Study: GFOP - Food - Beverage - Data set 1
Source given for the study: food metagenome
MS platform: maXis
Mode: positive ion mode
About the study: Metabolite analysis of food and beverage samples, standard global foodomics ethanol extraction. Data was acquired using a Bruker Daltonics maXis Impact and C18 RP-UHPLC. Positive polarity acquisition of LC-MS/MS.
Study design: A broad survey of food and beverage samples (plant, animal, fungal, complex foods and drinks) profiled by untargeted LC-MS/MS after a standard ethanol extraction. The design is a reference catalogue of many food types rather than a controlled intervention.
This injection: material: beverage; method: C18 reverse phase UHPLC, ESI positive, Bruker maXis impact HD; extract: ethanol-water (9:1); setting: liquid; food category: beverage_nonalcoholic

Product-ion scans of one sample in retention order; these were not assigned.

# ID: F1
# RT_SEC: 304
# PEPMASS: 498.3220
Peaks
199.093 (3)
199.130 (100)
200.134 (13)
216.118 (3)

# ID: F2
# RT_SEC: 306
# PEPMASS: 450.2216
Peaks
93.069 (11)
98.985 (10)
107.085 (15)
133.064 (27)
135.116 (10)
147.113 (10)
217.158 (10)
235.166 (20)
278.208 (16)
309.204 (100)
310.207 (23)
432.212 (18)
447.289 (90)
448.292 (25)

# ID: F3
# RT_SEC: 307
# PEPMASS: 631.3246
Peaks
89.060 (1)
199.131 (24)
200.134 (3)
201.135 (1)
631.325 (100)

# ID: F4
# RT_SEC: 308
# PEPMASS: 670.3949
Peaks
133.085 (3)
199.131 (100)
200.135 (12)
622.021 (4)

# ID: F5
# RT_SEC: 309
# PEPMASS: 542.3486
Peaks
133.085 (5)
184.071 (7)
199.131 (100)
200.136 (13)
215.013 (16)

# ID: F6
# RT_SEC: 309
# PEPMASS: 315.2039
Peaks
130.064 (27)
144.080 (92)
154.064 (12)
156.080 (23)
168.079 (100)
169.084 (18)
170.096 (11)
182.095 (28)
238.157 (52)
242.188 (60)
243.194 (12)
252.172 (30)
298.178 (56)
299.179 (14)

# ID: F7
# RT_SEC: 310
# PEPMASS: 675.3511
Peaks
133.086 (2)
199.131 (39)
200.135 (6)
215.015 (5)
675.352 (100)

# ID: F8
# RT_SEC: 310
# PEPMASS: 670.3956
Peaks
133.085 (5)
199.131 (100)
200.134 (12)
622.025 (4)

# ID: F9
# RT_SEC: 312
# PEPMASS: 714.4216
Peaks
133.084 (5)
155.068 (3)
199.131 (100)
200.135 (12)
714.420 (3)

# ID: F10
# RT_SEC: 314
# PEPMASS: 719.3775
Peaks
133.085 (8)
199.132 (100)
200.135 (10)
243.155 (3)
719.378 (53)

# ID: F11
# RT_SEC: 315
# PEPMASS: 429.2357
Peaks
93.070 (19)
107.085 (52)
120.080 (62)
135.116 (45)
165.089 (16)
175.084 (28)
180.101 (100)
181.103 (10)
200.069 (36)
235.106 (70)
236.110 (12)
260.089 (16)
277.118 (9)
295.125 (19)

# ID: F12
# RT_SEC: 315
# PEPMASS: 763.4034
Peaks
133.085 (5)
177.110 (3)
199.131 (76)
200.135 (11)
763.402 (100)
